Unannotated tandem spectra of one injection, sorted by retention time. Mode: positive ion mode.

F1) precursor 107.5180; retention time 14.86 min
+++ (over 20%): m/z 76.9994; 82.0017; 86.0083; 87.0027; 95.0113; 96.0139
++ (5 to 20%): m/z 88.9528

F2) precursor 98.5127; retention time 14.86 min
+++ (over 20%): m/z 87.0052; 96.0101
++ (5 to 20%): m/z 86.0069; 95.0127
+ (up to 5%): m/z 77.9983; 97.0084

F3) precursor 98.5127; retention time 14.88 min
+++ (over 20%): m/z 87.0049; 96.0099
++ (5 to 20%): m/z 90.9465
+ (up to 5%): m/z 95.0125

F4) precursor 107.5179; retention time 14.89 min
+++ (over 20%): m/z 85.9918; 86.0071; 87.0039; 95.0119; 96.0102; 98.0134; 99.0146
++ (5 to 20%): m/z 82.0001; 90.9088; 93.0185; 99.0657

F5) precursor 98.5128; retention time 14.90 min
+++ (over 20%): m/z 87.0046; 96.0103
++ (5 to 20%): m/z 78.0001; 86.0075; 90.9481; 95.0112
+ (up to 5%): m/z 97.0127

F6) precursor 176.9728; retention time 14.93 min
+++ (over 20%): m/z 128.9529; 146.9598; 153.9532; 158.9591; 176.9737
++ (5 to 20%): m/z 74.9537; 84.9615; 86.9646; 94.9020; 103.0395; 111.9638; 114.9470; 114.9757; 115.9768; 117.9362; 124.9705; 130.9661; 134.9573; 135.9463; 139.9649; 145.9561; 149.9880; 155.9832; 159.9700; 160.9634; 162.9708; 163.9864; 164.9440

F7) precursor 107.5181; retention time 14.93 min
+++ (over 20%): m/z 86.0070; 87.0080; 95.0131; 96.0096
++ (5 to 20%): m/z 76.9911; 79.0231; 93.0038; 96.9500; 98.0121; 99.1098

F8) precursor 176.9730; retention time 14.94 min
+++ (over 20%): m/z 114.9714; 116.9749; 128.9496; 131.9749; 135.9443; 153.9431; 158.9609; 159.9691; 176.9714
++ (5 to 20%): m/z 84.9591; 97.9683; 99.9491; 108.9617; 112.9661; 117.0058; 134.9301; 136.9464; 146.9616; 149.9843; 151.9350; 151.9812; 160.9668; 162.9690; 172.9868

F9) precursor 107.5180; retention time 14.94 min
+++ (over 20%): m/z 86.0075; 95.0122; 96.0088
++ (5 to 20%): m/z 77.9971; 87.0118; 98.0160; 98.9449; 99.1388; 99.9459; 105.9937

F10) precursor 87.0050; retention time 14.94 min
+++ (over 20%): m/z 77.0051; 77.9991; 87.0048

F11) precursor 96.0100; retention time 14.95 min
+++ (over 20%): m/z 85.0104; 86.0051; 87.0027; 96.0109
++ (5 to 20%): m/z 74.9521; 85.9515; 88.0596

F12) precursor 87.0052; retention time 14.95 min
+++ (over 20%): m/z 87.0053
++ (5 to 20%): m/z 82.9973
+ (up to 5%): m/z 77.9996; 84.9581

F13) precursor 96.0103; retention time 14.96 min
+++ (over 20%): m/z 87.0050; 96.0107
++ (5 to 20%): m/z 78.0014; 86.0072; 90.9506

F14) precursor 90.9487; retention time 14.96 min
+++ (over 20%): m/z 87.0060
++ (5 to 20%): m/z 81.9367; 90.9489
+ (up to 5%): m/z 88.0070

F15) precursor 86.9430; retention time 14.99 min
+++ (over 20%): m/z 84.9584

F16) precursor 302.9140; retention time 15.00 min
+++ (over 20%): m/z 111.8692; 253.8826; 254.8876; 271.8873; 276.8988; 281.8517; 282.8834
++ (5 to 20%): m/z 159.9674; 173.8736; 180.8921; 185.8715; 190.8777; 203.9096; 205.8562; 211.8900; 213.8801; 214.8823; 215.8972; 227.8930; 241.8927; 244.9007; 246.8681; 251.8792; 252.8856; 256.8820; 264.8683; 280.8805; 281.8841

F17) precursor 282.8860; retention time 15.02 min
+++ (over 20%): m/z 213.8876; 226.8950; 231.9017; 236.8770; 241.8811; 249.9104; 252.8904; 253.8799; 257.9031; 259.8953; 264.8733; 280.8853; 282.8829
++ (5 to 20%): m/z 113.9646; 159.9685; 215.9020; 218.8670; 219.8767; 224.9001; 229.8871; 233.9156; 235.8770; 244.8623; 246.8658; 254.8869; 260.8946; 261.8862; 262.8771

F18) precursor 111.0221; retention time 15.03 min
+++ (over 20%): m/z 87.0049; 96.0096
++ (5 to 20%): m/z 77.9998; 86.0082; 90.9482; 99.0143; 99.9482

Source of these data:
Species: Mus musculus
MS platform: Bruker impact HD (Q-TOF)
Time: embryonic day 17.5
Material: serum
Project: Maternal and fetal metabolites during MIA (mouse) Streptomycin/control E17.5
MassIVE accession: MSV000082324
